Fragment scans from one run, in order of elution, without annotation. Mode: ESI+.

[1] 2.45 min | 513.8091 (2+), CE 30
(216.1225, 100) / (513.8090, 84) / (246.1340, 70) / (284.6837, 70) / (123.1165, 63) / (406.7511, 57) / (391.7441, 56) / (202.1067, 31) / (284.1852, 30) / (485.2843, 28) / (285.1840, 27) / (729.4146, 24) / (699.4070, 23) / (407.2521, 20) / (392.2522, 17) / (195.3354, 14) / (378.1672, 12) / (116.3580, 12)

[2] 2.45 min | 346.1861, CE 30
(88.1117, 100) / (97.0648, 92) / (185.0801, 65) / (162.1332, 62)

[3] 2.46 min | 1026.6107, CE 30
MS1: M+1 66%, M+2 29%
(1026.6090, 100) / (216.1229, 66) / (246.1335, 59) / (123.1172, 24) / (812.4940, 23) / (285.1815, 20) / (166.1596, 18) / (611.3884, 16) / (328.2096, 15) / (581.3784, 14) / (298.2025, 13) / (782.4800, 10) / (202.1076, 8) / (827.3022, 8) / (291.2499, 7) / (126.1502, 7)

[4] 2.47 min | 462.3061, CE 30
(88.1122, 100) / (102.1273, 76) / (97.0651, 70) / (236.2566, 56) / (361.8283, 56) / (321.9560, 53) / (413.1094, 52) / (316.7368, 49)

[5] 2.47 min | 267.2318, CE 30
(123.0801, 100) / (267.2333, 68) / (220.9517, 66) / (148.8187, 65)

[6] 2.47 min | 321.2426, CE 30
(71.0851, 100) / (321.2393, 95) / (82.0914, 73) / (123.8575, 73)

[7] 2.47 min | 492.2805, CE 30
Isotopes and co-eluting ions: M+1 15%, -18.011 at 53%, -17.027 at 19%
(363.1713, 100) / (97.0644, 39) / (59.0602, 38) / (277.7414, 34) / (52.9911, 34)

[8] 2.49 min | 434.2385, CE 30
(88.1117, 100) / (74.0964, 58) / (99.0444, 54) / (281.1547, 53) / (97.0645, 50) / (196.9950, 43) / (71.0979, 42) / (113.0594, 40)

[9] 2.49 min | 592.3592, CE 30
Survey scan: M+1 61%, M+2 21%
(184.0731, 100) / (119.0858, 15) / (133.0646, 6) / (377.4555, 5) / (108.0278, 4) / (63.9779, 4) / (357.4156, 3)

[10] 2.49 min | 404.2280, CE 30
(88.1123, 100) / (97.0649, 72) / (95.0855, 59) / (99.0441, 57) / (314.8757, 45)

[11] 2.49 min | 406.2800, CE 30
(83.5440, 100)

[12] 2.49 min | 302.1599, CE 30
(97.0651, 100) / (99.0438, 99) / (203.1182, 83) / (152.9087, 77)

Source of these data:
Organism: Caenorhabditis elegans
MS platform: Thermo Orbitrap ID-X Tribrid
Genotype: osm-8(dr170) mutant
Medium: NGM plates with OP50, 51 mM NaCl
Method: positive mode lipidomics, C18
Time: day 1 adult
Material: whole worms (day 1 adults)
This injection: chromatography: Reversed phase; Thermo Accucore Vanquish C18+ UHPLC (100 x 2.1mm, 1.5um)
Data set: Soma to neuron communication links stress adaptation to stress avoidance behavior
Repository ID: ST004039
